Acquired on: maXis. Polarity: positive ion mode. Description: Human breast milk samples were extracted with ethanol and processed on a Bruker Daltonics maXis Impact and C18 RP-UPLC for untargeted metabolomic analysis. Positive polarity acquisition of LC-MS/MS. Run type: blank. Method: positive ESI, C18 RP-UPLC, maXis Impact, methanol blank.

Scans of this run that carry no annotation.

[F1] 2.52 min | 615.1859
205.9826 29
253.9130 41
279.0886 30
301.0727 173
301.1202 40
337.1052 999
338.1060 162
349.0807 36
362.8564 27
365.9448 34
404.0737 41
412.0371 28
422.0551 28
433.9743 30
462.4643 36
462.8518 29
490.9728 32
508.0075 41
509.9351 29
520.0657 30
526.5044 35
529.8913 33

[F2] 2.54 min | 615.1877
149.0058 25
259.0340 33
301.0736 147
302.0726 71
337.1049 999
338.1092 168
339.1056 37
371.0704 24
416.9485 27
436.9813 29
452.1316 38
466.8388 27
472.9908 41
479.1944 23
480.7864 28
482.1150 26
498.9138 25
502.9851 23
529.5633 30
533.8009 29
563.0503 28
585.0816 23

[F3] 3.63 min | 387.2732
129.0519 74
131.0016 91
136.9156 57
157.0477 67
158.9379 72
173.0177 59
178.1167 239
190.9655 70
200.9676 58
205.1304 999
206.1288 148
213.9639 59
252.9590 67
253.0567 64
290.0678 62
318.9477 63
339.2206 77
340.0541 66
357.2274 84
365.0061 65
368.8948 75
387.2706 67

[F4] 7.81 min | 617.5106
170.9737 180
252.9369 208
262.9245 194
331.9605 224
337.1121 588
351.9629 228
354.1010 203
361.0133 185
375.2999 196
393.9757 496
394.0144 194
413.9663 215
415.9737 311
456.0175 217
475.9774 233
477.9912 295
486.2997 187
540.0084 835
558.0363 217
564.0118 182
603.5376 270
617.5171 999

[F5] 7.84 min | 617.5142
125.9868 150
178.9903 184
206.9696 175
217.0638 168
291.2384 155
326.9201 160
329.9661 314
331.9587 142
334.8655 142
337.1064 173
339.2828 177
380.9349 170
413.9787 173
419.2525 150
427.3266 160
477.9846 272
488.9626 159
540.0040 737
557.7764 146
569.3725 200
602.0198 179
617.5132 999

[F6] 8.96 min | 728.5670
83.0828 41
133.0851 37
146.9810 62
167.1367 41
175.0018 37
184.0725 999
184.1150 48
308.3021 40
337.2766 318
338.2762 46
339.2923 49
340.3151 53
363.2838 40
367.3226 46
370.8121 37
387.1922 38
392.2913 67
542.4854 118
587.5407 55
612.0997 54
668.8483 37
726.1909 36

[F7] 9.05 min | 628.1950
223.0656 517
225.0444 367
226.0477 54
266.9996 72
281.0496 118
285.0083 447
286.0079 74
287.0092 68
297.0865 76
299.0648 442
300.0591 95
301.0632 97
303.0203 121
341.0164 75
355.0708 999
356.0691 283
357.0664 167
359.0267 230
360.0281 100
361.0288 60
371.0974 105
373.0784 89

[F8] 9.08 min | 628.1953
223.0656 706
225.0419 346
226.0426 148
267.0020 146
281.0513 242
285.0096 754
299.0628 721
300.0659 140
301.0627 118
303.0200 155
324.9891 112
341.0152 128
355.0728 999
356.0764 464
357.0719 403
359.0286 242
360.0374 202
371.1225 77
372.0995 96
373.0735 202
374.0822 110
429.0882 90

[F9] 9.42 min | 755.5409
117.0886 41
125.0000 70
135.1185 73
146.9860 37
175.1237 40
184.0407 40
184.0736 999
185.0761 46
233.1770 46
291.2156 35
361.2667 42
389.2553 57
390.2578 36
447.2976 122
503.3267 41
505.3365 56
563.3732 62
570.5312 51
603.5269 61
617.5123 76
621.4239 55
621.4587 42

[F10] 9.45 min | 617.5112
99.9974 218
125.9955 317
179.1141 153
209.9038 136
211.2014 153
245.9382 135
254.9345 235
278.9947 140
311.9781 147
331.9492 203
349.9548 198
361.0521 140
440.8157 136
476.0085 235
477.9931 406
540.0006 999
558.0290 327
602.0177 162
617.5084 856

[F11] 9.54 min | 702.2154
167.0570 210
184.0723 570
223.0639 455
224.0649 140
225.0442 251
281.0496 115
285.0097 212
299.0636 752
300.0646 169
303.0219 107
341.0175 105
355.0723 999
356.0711 412
357.0661 188
359.0298 644
360.0277 157
361.0284 107
371.1021 251
372.1003 101
373.0841 135
429.0895 196
430.0952 98

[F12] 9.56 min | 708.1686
168.0597 74
184.0738 999
185.0721 78
186.0813 161
225.0557 159
285.0062 150
287.0097 85
288.0076 137
301.0619 196
341.3114 70
343.0168 149
355.0749 141
356.0749 165
357.0647 225
358.0736 83
359.0705 85
360.0332 149
361.0266 112
362.0280 143
373.0970 111
430.0861 87
708.1756 604

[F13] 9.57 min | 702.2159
167.0553 150
184.0735 714
223.0649 438
225.0436 321
266.9997 72
281.0514 189
285.0113 286
297.0855 92
299.0629 638
300.0620 100
303.0221 209
341.0186 195
355.0703 999
356.0693 329
357.0695 158
359.0280 466
360.0293 118
361.0269 105
371.1044 160
373.0778 166
429.0869 231
430.0880 97

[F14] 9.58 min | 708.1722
132.0944 70
184.0728 999
185.0753 140
223.0625 105
225.0482 79
226.0447 86
285.0040 121
286.0093 75
287.0089 157
300.0547 104
301.0600 80
355.0712 76
356.0797 70
357.0665 173
358.0722 110
359.0238 73
360.0317 94
362.0169 98
372.1010 80
433.0873 92
706.4719 128
708.1701 394

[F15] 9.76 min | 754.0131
87.0466 265
115.0753 273
151.1140 327
157.1206 471
184.0748 641
203.1316 438
203.1797 286
213.1617 427
279.1796 348
291.2259 355
305.2944 306
361.2789 999
362.2715 363
364.2913 355
417.2408 484
417.2726 268
418.2487 492
475.2863 937
533.3247 679
649.4092 811
694.5172 291
707.4553 561

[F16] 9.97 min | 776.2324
167.0530 148
223.0628 359
225.0410 166
267.0011 86
281.0496 101
285.0098 253
297.0816 136
299.0609 538
300.0642 105
303.0216 80
341.0196 122
355.0698 999
356.0720 397
357.0680 136
359.0283 463
360.0333 126
361.0294 98
371.1032 251
373.0858 108
429.0875 159
430.0891 107
445.1197 86

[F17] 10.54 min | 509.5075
95.0832 108
142.9797 115
189.0005 109
197.0688 96
206.0155 71
209.0139 114
226.2198 147
253.2613 84
254.2486 999
255.2520 163
271.2754 104
281.2924 76
282.2784 860
299.3040 220
310.3049 148
318.7973 207
319.7981 79
363.7890 149
379.7935 94
408.7893 250
426.8043 234
453.7849 136
